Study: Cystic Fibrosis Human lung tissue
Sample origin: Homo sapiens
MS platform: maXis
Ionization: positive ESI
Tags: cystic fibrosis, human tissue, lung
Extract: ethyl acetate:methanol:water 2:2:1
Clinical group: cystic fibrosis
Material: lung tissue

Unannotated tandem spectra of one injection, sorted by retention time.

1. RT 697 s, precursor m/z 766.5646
#M/Z	rel_int
125.001	0.08
146.984	0.06
184.074	1.00
185.076	0.19
186.078	0.14
311.261	0.05
756.546	0.06
762.593	0.42
763.594	0.21
764.599	0.06

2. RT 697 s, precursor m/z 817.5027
#M/Z	rel_int
184.074	1.00
185.077	0.15
337.275	0.18
338.278	0.15
361.274	0.09
457.231	0.18
782.571	0.18
813.693	0.11
814.686	0.11
817.499	0.28

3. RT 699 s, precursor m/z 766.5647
#M/Z	rel_int
125.000	0.05
146.981	0.07
184.074	1.00
185.077	0.25
186.078	0.11
756.550	0.07
757.548	0.04
762.589	0.40
763.592	0.18
764.590	0.04

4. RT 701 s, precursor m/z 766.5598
#M/Z	rel_int
125.000	0.06
146.981	0.10
184.072	1.00
185.075	0.27
186.076	0.17
756.545	0.11
760.571	0.04
762.586	0.54
763.588	0.29
764.592	0.08

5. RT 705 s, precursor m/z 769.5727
#M/Z	rel_int
146.982	0.09
184.074	1.00
185.078	0.05
577.518	0.05
599.501	0.07
723.493	0.04
756.552	0.07
760.588	0.18
761.593	0.11
762.590	0.03

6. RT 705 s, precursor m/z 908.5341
#M/Z	rel_int
283.020	1.00
284.019	0.13
340.294	0.06
577.505	0.07
625.528	0.09
626.522	0.14
627.527	0.09
647.503	0.09
782.579	0.08
908.538	0.20

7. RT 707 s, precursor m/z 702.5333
#M/Z	rel_int
124.999	0.05
184.073	1.00
185.076	0.06
339.287	0.16
340.292	0.05
364.261	0.09
391.276	0.04
462.305	0.05
561.519	0.04
562.531	0.03

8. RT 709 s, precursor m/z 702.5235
#M/Z	rel_int
184.073	1.00
185.074	0.07
266.286	0.03
308.289	0.04
339.287	0.12
340.290	0.04
364.262	0.09
365.255	0.03
561.522	0.06
702.515	0.25

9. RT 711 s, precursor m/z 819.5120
#M/Z	rel_int
146.982	0.17
184.074	1.00
195.002	0.17
339.288	0.36
340.289	0.22
459.247	0.22
481.233	0.38
760.580	0.19
782.564	0.17
819.511	0.42

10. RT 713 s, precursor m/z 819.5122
#M/Z	rel_int
146.981	0.18
184.072	1.00
195.003	0.49
339.290	0.21
340.293	0.20
361.274	0.24
459.250	0.20
481.233	0.36
817.500	0.47
819.512	0.54

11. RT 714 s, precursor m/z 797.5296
#M/Z	rel_int
125.000	0.03
146.981	0.04
184.073	1.00
185.077	0.03
339.289	0.13
361.269	0.04
782.571	0.07
794.601	0.18
795.513	0.06
795.609	0.20

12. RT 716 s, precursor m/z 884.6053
#M/Z	rel_int
184.074	0.08
283.016	0.17
284.024	0.05
347.097	0.04
601.519	0.05
611.539	0.05
723.565	0.04
818.498	0.05
850.545	0.05
884.607	1.00

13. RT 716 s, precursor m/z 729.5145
#M/Z	rel_int
184.074	1.00
185.076	0.03
311.256	0.03
313.270	0.03
337.276	0.02
339.290	0.08
392.295	0.02
711.501	0.02
726.513	0.02
729.523	0.11

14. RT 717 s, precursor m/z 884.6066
#M/Z	rel_int
184.075	0.04
283.018	0.06
463.226	0.05
464.229	0.03
602.517	0.04
603.534	0.04
611.534	0.04
722.560	0.04
817.496	0.05
884.609	1.00

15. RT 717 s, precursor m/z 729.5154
#M/Z	rel_int
125.002	0.05
146.981	0.02
184.074	1.00
185.078	0.05
186.077	0.03
337.282	0.02
339.291	0.06
390.282	0.03
392.288	0.03
729.521	0.09

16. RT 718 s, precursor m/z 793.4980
#M/Z	rel_int
184.074	1.00
195.002	0.36
337.273	0.79
338.278	0.21
339.288	0.94
340.292	0.27
600.505	0.22
601.508	0.17
737.514	0.21
793.496	0.34

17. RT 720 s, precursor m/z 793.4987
#M/Z	rel_int
184.074	1.00
195.003	0.43
337.274	0.67
338.278	0.20
339.289	0.68
340.292	0.22
600.508	0.28
601.513	0.21
738.516	0.16
793.500	0.57

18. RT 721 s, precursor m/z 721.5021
#M/Z	rel_int
120.963	0.06
135.119	0.08
184.074	1.00
185.077	0.15
441.243	0.06
549.488	0.40
550.490	0.21
718.539	0.10
718.578	0.08
719.594	0.09

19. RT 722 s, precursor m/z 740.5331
#M/Z	rel_int
184.073	0.26
195.004	0.15
219.214	0.04
237.221	0.06
311.257	0.05
313.277	0.04
549.489	1.00
550.493	0.55
551.494	0.12
736.570	0.11

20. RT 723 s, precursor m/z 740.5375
#M/Z	rel_int
95.087	0.05
184.075	0.19
195.005	0.16
237.221	0.06
311.259	0.04
313.275	0.04
549.490	1.00
550.491	0.42
551.496	0.09
736.579	0.05

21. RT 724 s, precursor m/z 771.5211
#M/Z	rel_int
146.982	0.11
184.075	1.00
185.078	0.09
195.004	0.10
599.509	0.07
629.552	0.05
760.587	0.16
761.589	0.09
768.594	0.05
769.499	0.17

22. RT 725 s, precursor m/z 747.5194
#M/Z	rel_int
184.074	1.00
185.076	0.06
195.002	0.12
575.501	0.12
576.508	0.05
743.483	0.09
744.494	0.04
744.593	0.05
745.502	0.05
745.600	0.04

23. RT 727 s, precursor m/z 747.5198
#M/Z	rel_int
135.117	0.04
184.074	1.00
185.078	0.14
186.078	0.05
195.005	0.04
575.508	0.18
576.507	0.05
743.473	0.07
744.598	0.07
747.514	0.05

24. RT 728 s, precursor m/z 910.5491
#M/Z	rel_int
203.055	0.09
283.020	1.00
284.023	0.12
341.303	0.13
342.303	0.09
627.541	0.23
628.540	0.12
629.543	0.17
649.521	0.10
910.554	0.27

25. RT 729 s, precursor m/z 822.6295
#M/Z	rel_int
184.074	1.00
185.078	0.09
195.003	0.12
459.247	0.09
791.482	0.07
819.520	0.19
820.530	0.10
820.605	0.09
820.627	0.08
822.636	0.19

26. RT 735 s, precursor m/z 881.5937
#M/Z	rel_int
146.985	0.11
184.074	0.21
265.256	0.13
283.022	0.14
286.991	0.15
603.536	1.00
604.538	0.47
817.515	0.10
878.584	0.13
878.707	0.13

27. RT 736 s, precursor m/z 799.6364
#M/Z	rel_int
146.981	0.17
184.073	1.00
195.004	0.35
782.558	0.12
795.504	0.14
795.604	0.09
796.513	0.11
796.616	0.15
797.523	0.09
797.619	0.11

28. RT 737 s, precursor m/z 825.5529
#M/Z	rel_int
146.983	0.07
165.115	0.12
184.073	1.00
185.075	0.06
551.508	0.10
552.506	0.05
573.481	0.05
756.548	0.14
822.514	0.07
822.627	0.09

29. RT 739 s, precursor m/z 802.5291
#M/Z	rel_int
146.981	0.32
184.072	1.00
185.074	0.14
361.267	0.11
597.487	0.12
613.518	0.16
619.468	0.15
620.468	0.11
800.641	0.10
802.527	0.64

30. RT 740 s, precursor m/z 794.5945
#M/Z	rel_int
146.981	0.15
184.072	1.00
195.001	0.22
339.287	0.62
340.289	0.17
601.516	0.24
602.513	0.27
603.519	0.15
782.547	0.09
794.597	0.16

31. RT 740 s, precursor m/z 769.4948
#M/Z	rel_int
146.980	0.16
184.072	1.00
195.000	0.16
313.272	0.37
314.275	0.14
339.287	0.46
340.289	0.13
577.509	0.09
760.570	0.17
769.493	0.20

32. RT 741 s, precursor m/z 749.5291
#M/Z	rel_int
98.985	0.06
184.073	1.00
185.079	0.08
257.247	0.06
313.273	0.37
314.276	0.09
339.287	0.55
340.292	0.12
746.592	0.15
747.593	0.14

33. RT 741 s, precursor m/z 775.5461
#M/Z	rel_int
184.073	1.00
185.076	0.08
339.286	0.15
459.246	0.08
760.588	0.10
771.510	0.09
772.521	0.08
772.617	0.12
773.531	0.12
773.622	0.11

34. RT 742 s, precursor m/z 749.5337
#M/Z	rel_int
125.000	0.10
184.074	1.00
313.272	0.55
314.281	0.14
339.289	0.55
340.292	0.24
392.283	0.07
575.506	0.10
746.590	0.18
747.588	0.15

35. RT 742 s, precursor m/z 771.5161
#M/Z	rel_int
146.981	0.09
184.074	1.00
185.079	0.09
195.003	0.09
314.278	0.09
339.288	0.18
433.234	0.09
459.246	0.13
769.581	0.09
771.513	0.19

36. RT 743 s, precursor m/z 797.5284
#M/Z	rel_int
146.982	0.17
184.074	1.00
195.003	0.30
339.290	0.47
340.292	0.28
341.296	0.15
459.251	0.31
794.607	0.15
795.517	0.28
797.531	0.50

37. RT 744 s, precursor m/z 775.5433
#M/Z	rel_int
184.073	1.00
339.288	0.53
340.289	0.13
415.216	0.07
459.245	0.08
761.585	0.07
771.516	0.08
772.523	0.16
772.622	0.12
773.521	0.06

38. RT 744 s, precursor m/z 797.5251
#M/Z	rel_int
146.982	0.15
184.072	1.00
195.002	0.17
339.288	0.48
340.290	0.40
341.295	0.17
459.246	0.44
782.562	0.13
795.507	0.20
797.527	0.58

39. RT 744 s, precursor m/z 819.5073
#M/Z	rel_int
184.072	1.00
185.075	0.13
341.301	0.23
361.271	0.16
463.218	0.39
481.227	0.14
627.528	0.27
628.536	0.11
817.496	0.21
819.504	0.50

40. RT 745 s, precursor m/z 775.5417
#M/Z	rel_int
124.997	0.06
184.072	1.00
185.077	0.06
339.286	0.49
340.290	0.15
771.510	0.13
772.515	0.16
772.610	0.08
773.508	0.10
773.616	0.08

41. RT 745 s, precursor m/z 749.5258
#M/Z	rel_int
184.072	0.83
313.270	1.00
314.276	0.16
339.285	0.69
340.288	0.24
563.500	0.45
564.502	0.14
713.504	0.25
746.591	0.20
747.591	0.13

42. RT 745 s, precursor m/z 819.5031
#M/Z	rel_int
146.982	0.16
184.072	1.00
194.998	0.15
341.302	0.20
463.216	0.45
464.217	0.18
627.529	0.24
628.529	0.15
760.575	0.13
819.504	0.37

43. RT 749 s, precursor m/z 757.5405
#M/Z	rel_int
125.000	0.03
146.982	0.02
184.075	1.00
185.077	0.04
339.289	0.02
754.541	0.02
755.543	0.01

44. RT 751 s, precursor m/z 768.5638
#M/Z	rel_int
146.983	0.12
184.074	1.00
313.274	0.39
314.279	0.12
339.289	0.43
340.290	0.14
713.510	0.18
753.525	0.10
756.554	0.12
768.573	0.13

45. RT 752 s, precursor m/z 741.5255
#M/Z	rel_int
146.983	0.14
184.073	1.00
551.499	0.35
552.502	0.12
597.500	0.13
599.501	0.49
600.500	0.29
704.527	0.11
730.546	0.12
741.523	0.21

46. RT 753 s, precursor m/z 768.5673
#M/Z	rel_int
146.981	0.33
184.073	1.00
195.003	0.12
313.272	0.17
339.288	0.30
340.288	0.12
577.518	0.47
578.521	0.11
752.520	0.11
768.561	0.11

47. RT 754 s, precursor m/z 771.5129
#M/Z	rel_int
125.002	0.10
146.981	0.13
184.073	1.00
195.003	0.72
339.289	0.20
577.512	0.19
578.520	0.36
579.525	0.27
599.504	0.13
771.513	0.76

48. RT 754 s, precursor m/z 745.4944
#M/Z	rel_int
184.072	1.00
185.075	0.07
195.002	0.63
239.232	0.09
313.280	0.07
551.501	0.11
552.504	0.27
553.508	0.15
577.516	0.09
745.492	0.51

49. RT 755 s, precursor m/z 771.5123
#M/Z	rel_int
146.981	0.10
184.073	0.50
195.002	0.82
196.006	0.07
339.287	0.09
577.517	0.17
578.520	0.56
579.525	0.28
580.528	0.06
771.512	1.00

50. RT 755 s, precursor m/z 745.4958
#M/Z	rel_int
184.073	1.00
185.074	0.06
195.003	0.54
313.276	0.06
314.278	0.04
551.502	0.13
552.503	0.36
553.506	0.15
577.521	0.26
745.498	0.58

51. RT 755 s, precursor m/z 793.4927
#M/Z	rel_int
146.980	0.07
184.073	1.00
185.075	0.14
198.974	0.25
339.288	0.29
340.291	0.09
341.303	0.10
789.613	0.22
790.620	0.13
793.494	0.30

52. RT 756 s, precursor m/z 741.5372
#M/Z	rel_int
146.980	0.05
184.073	0.22
195.002	0.09
239.237	0.15
313.271	0.09
551.501	1.00
552.506	0.57
553.506	0.15
554.512	0.04
599.499	0.11

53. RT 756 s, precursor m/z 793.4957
#M/Z	rel_int
184.074	1.00
185.076	0.19
198.974	0.34
339.289	0.37
340.292	0.11
603.534	0.09
739.524	0.11
789.616	0.25
790.621	0.17
793.497	0.37

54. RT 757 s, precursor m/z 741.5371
#M/Z	rel_int
184.073	0.26
195.003	0.12
239.238	0.09
313.275	0.12
551.503	1.00
552.506	0.38
553.507	0.07
599.504	0.15
600.504	0.08
741.526	0.07

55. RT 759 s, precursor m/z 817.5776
#M/Z	rel_int
146.983	0.12
184.074	1.00
185.076	0.17
195.001	0.11
341.303	0.26
627.532	0.75
628.535	0.44
629.544	0.18
814.625	0.20
815.629	0.12

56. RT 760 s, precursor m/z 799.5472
#M/Z	rel_int
146.982	0.45
184.074	1.00
185.075	0.12
195.004	0.35
198.974	0.12
619.472	0.26
655.575	0.12
796.605	0.18
797.528	0.34
799.546	0.13

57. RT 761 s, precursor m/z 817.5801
#M/Z	rel_int
146.983	0.09
184.075	1.00
341.310	0.21
463.219	0.09
627.537	0.81
628.542	0.39
629.544	0.11
814.633	0.13
815.642	0.08
815.699	0.12

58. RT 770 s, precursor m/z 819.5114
#M/Z	rel_int
146.982	0.14
184.074	1.00
195.002	0.32
198.974	0.52
216.983	0.11
341.305	0.20
627.533	0.42
628.533	0.26
816.704	0.11
819.507	0.62

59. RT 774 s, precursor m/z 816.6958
#M/Z	rel_int
184.073	1.00
185.076	0.19
198.973	0.16
341.302	0.07
627.530	0.16
628.532	0.13
812.621	0.09
813.623	0.10
814.529	0.06
814.628	0.13

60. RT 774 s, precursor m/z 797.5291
#M/Z	rel_int
146.982	0.16
184.074	1.00
195.003	0.74
198.975	0.13
603.530	0.14
604.540	0.33
605.539	0.19
793.489	0.16
794.493	0.16
797.529	0.69

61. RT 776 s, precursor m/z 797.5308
#M/Z	rel_int
146.982	0.26
184.073	1.00
195.003	1.00
198.974	0.17
603.530	0.14
604.535	0.44
605.539	0.25
782.559	0.13
794.506	0.16
797.530	0.64

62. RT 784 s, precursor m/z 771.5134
#M/Z	rel_int
146.982	0.11
184.073	1.00
195.002	0.74
577.518	0.16
578.519	0.32
579.519	0.12
756.552	0.09
768.559	0.14
769.549	0.08
771.514	0.82

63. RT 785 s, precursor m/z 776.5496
#M/Z	rel_int
146.982	0.15
184.073	1.00
185.076	0.09
195.004	0.09
595.469	0.08
603.536	0.14
772.611	0.07
773.515	0.12
774.543	0.08
776.554	0.09

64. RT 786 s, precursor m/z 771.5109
#M/Z	rel_int
146.982	0.20
184.072	1.00
195.002	0.92
265.249	0.12
314.273	0.12
577.516	0.25
578.520	0.27
579.526	0.27
756.554	0.12
771.507	0.92

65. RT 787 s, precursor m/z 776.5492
#M/Z	rel_int
146.982	0.23
184.073	1.00
195.002	0.11
573.487	0.07
595.471	0.08
603.537	0.11
725.555	0.08
772.511	0.08
774.530	0.08
774.624	0.09

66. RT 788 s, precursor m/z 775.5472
#M/Z	rel_int
135.117	0.09
146.981	0.32
184.074	1.00
195.003	0.32
595.466	0.10
603.527	0.30
771.516	0.17
772.515	0.24
772.620	0.12
773.523	0.11

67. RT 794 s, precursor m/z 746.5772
#M/Z	rel_int
129.070	0.07
184.073	1.00
209.133	0.08
364.262	0.34
385.270	0.43
577.505	0.09
603.523	0.12
607.512	0.15
608.522	0.11
726.559	0.08

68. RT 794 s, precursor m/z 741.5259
#M/Z	rel_int
184.073	0.21
313.270	0.11
314.275	0.09
551.499	0.08
599.503	1.00
600.509	0.38
601.514	0.07
703.566	0.08
725.546	0.08
741.518	0.22

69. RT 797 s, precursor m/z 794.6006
#M/Z	rel_int
167.980	0.13
184.074	1.00
185.992	0.12
195.005	0.19
339.288	0.16
341.306	0.16
603.537	0.45
604.534	0.16
792.489	0.29
794.603	0.20

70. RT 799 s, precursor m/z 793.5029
#M/Z	rel_int
146.982	0.20
184.074	1.00
339.288	0.27
341.305	0.19
603.537	0.45
604.541	0.21
789.620	0.31
790.542	0.25
790.618	0.24
793.500	0.33

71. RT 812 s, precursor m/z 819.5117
#M/Z	rel_int
146.982	0.11
184.073	1.00
185.078	0.11
198.970	0.06
463.223	0.12
633.491	0.07
804.538	0.08
808.577	0.11
816.565	0.16
817.565	0.09

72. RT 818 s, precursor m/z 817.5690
#M/Z	rel_int
146.982	0.22
184.074	1.00
185.079	0.09
645.495	0.11
804.559	0.10
805.549	0.08
806.566	0.15
808.574	0.08
814.642	0.12
817.568	0.08

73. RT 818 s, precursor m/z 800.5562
#M/Z	rel_int
146.982	0.34
184.074	1.00
185.079	0.10
195.005	0.14
339.292	0.12
599.501	0.16
621.485	0.23
745.478	0.10
788.589	0.11
800.558	0.21

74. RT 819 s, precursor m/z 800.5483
#M/Z	rel_int
146.982	0.42
184.073	1.00
185.077	0.09
459.248	0.11
599.496	0.15
621.479	0.17
745.472	0.08
778.539	0.15
797.534	0.08
800.548	0.14

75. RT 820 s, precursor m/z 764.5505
#M/Z	rel_int
124.999	0.04
184.072	1.00
185.075	0.07
625.512	0.15
626.518	0.03
756.542	0.03
760.575	0.08
761.577	0.12
762.588	0.10
764.552	0.17

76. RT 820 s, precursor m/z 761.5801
#M/Z	rel_int
125.000	0.03
164.005	0.01
184.072	1.00
185.075	0.09
186.077	0.03
625.517	0.01
757.549	0.14
758.551	0.08
759.560	0.03
761.581	0.09

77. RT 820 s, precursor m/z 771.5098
#M/Z	rel_int
146.979	0.20
184.071	1.00
185.074	0.12
626.512	0.10
627.518	0.12
756.544	0.14
767.543	0.09
768.548	0.20
769.558	0.19
771.499	0.12

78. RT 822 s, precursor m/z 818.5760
#M/Z	rel_int
146.981	0.26
184.074	1.00
185.074	0.13
569.456	0.09
645.477	0.12
752.519	0.11
804.544	0.09
805.563	0.16
808.583	0.15
816.696	0.10

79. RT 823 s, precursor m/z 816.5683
#M/Z	rel_int
146.982	0.26
184.074	1.00
185.079	0.07
804.551	0.07
805.556	0.07
812.605	0.07
813.571	0.07
813.614	0.08
814.634	0.11
816.575	0.12

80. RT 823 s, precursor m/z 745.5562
#M/Z	rel_int
146.979	0.04
184.074	1.00
185.075	0.05
385.273	0.04
386.268	0.04
600.504	0.05
604.531	0.05
607.505	0.04
741.533	0.04
745.559	0.17

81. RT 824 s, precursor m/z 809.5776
#M/Z	rel_int
124.999	0.04
146.980	0.10
184.072	1.00
185.075	0.07
625.511	0.02
804.543	0.03
805.544	0.08
806.558	0.21
807.563	0.14
809.576	0.15

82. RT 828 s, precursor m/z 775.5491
#M/Z	rel_int
125.001	0.20
146.983	0.40
184.074	1.00
341.304	0.16
390.285	0.12
573.490	0.13
595.472	0.26
596.481	0.13
740.510	0.12
741.530	0.12

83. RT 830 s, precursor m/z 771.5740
#M/Z	rel_int
146.983	0.11
184.073	1.00
185.076	0.09
313.277	0.05
626.526	0.05
740.516	0.07
756.557	0.05
766.537	0.05
768.555	0.12
771.572	0.18

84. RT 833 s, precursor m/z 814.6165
#M/Z	rel_int
124.997	0.07
146.981	0.19
184.073	1.00
185.075	0.10
804.536	0.10
810.596	0.09
811.596	0.09
812.542	0.07
812.605	0.19
814.622	0.10

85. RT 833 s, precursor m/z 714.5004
#M/Z	rel_int
107.085	0.08
109.100	0.07
121.100	0.07
124.999	0.07
184.072	1.00
185.073	0.09
306.273	0.07
575.499	0.65
576.504	0.23
577.499	0.08

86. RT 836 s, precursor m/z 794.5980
#M/Z	rel_int
125.000	0.04
146.982	0.10
184.074	1.00
185.077	0.07
621.485	0.07
782.571	0.30
783.571	0.13
784.574	0.03
792.585	0.06
794.605	0.07

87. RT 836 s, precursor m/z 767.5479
#M/Z	rel_int
146.982	0.11
184.074	1.00
185.077	0.09
577.514	0.06
625.519	0.15
626.524	0.06
725.554	0.13
726.563	0.05
752.516	0.07
764.538	0.07

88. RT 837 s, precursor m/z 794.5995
#M/Z	rel_int
125.001	0.03
146.982	0.09
184.074	1.00
185.076	0.10
621.482	0.06
622.489	0.03
782.569	0.22
783.576	0.13
792.583	0.05
794.602	0.06

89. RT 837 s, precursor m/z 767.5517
#M/Z	rel_int
146.981	0.12
167.980	0.10
184.074	1.00
542.491	0.07
625.520	0.19
626.525	0.14
725.558	0.10
764.512	0.10
765.515	0.09
767.556	0.14

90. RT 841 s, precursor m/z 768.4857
#M/Z	rel_int
146.982	0.10
167.980	0.12
184.072	1.00
185.076	0.06
339.285	0.08
625.513	0.18
626.515	0.08
725.547	0.08
766.554	0.22
768.486	0.41

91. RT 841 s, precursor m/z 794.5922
#M/Z	rel_int
146.980	0.10
184.073	1.00
185.075	0.05
621.479	0.07
782.561	0.23
783.564	0.13
784.564	0.05
791.577	0.05
792.579	0.05
794.597	0.08

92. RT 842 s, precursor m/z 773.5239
#M/Z	rel_int
146.979	0.15
167.978	0.08
184.071	1.00
185.077	0.08
621.484	0.08
769.485	0.08
770.487	0.23
770.562	0.18
771.561	0.18
773.514	0.09

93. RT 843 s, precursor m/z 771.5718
#M/Z	rel_int
146.981	0.10
167.977	0.22
184.073	1.00
185.076	0.06
621.480	0.06
626.521	0.07
767.566	0.11
768.487	0.34
769.496	0.28
771.575	0.08

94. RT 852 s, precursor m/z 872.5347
#M/Z	rel_int
146.981	0.63
489.235	0.15
599.495	0.20
621.484	0.95
622.487	0.33
745.474	0.34
746.470	0.20
804.548	0.95
805.549	0.59
872.533	1.00

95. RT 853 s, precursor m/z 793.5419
#M/Z	rel_int
146.981	0.12
184.073	1.00
185.076	0.08
605.549	0.36
606.547	0.26
725.552	0.09
782.562	0.14
783.562	0.10
790.559	0.13
791.565	0.07

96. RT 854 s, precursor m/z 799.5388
#M/Z	rel_int
124.998	0.12
146.982	0.21
184.073	1.00
195.002	0.11
606.548	0.13
621.486	0.22
725.544	0.11
796.607	0.15
797.616	0.12
799.542	0.24

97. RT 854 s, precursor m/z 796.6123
#M/Z	rel_int
184.074	1.00
542.490	0.15
605.546	0.15
606.555	0.10
725.552	0.11
782.565	0.09
783.567	0.10
794.508	0.12
794.598	0.15
796.612	0.12

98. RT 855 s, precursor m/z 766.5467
#M/Z	rel_int
146.982	0.17
184.073	1.00
185.074	0.16
542.485	0.12
625.518	0.21
725.548	0.17
726.552	0.10
762.590	0.19
763.594	0.09
764.527	0.21

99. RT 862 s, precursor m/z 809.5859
#M/Z	rel_int
98.988	0.05
125.001	0.07
146.982	0.05
184.074	1.00
185.076	0.10
622.489	0.03
805.548	0.04
806.561	0.05
807.557	0.05
809.586	0.21

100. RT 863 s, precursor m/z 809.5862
#M/Z	rel_int
125.000	0.03
146.981	0.04
184.073	1.00
185.077	0.04
805.554	0.07
806.564	0.08
809.586	0.19
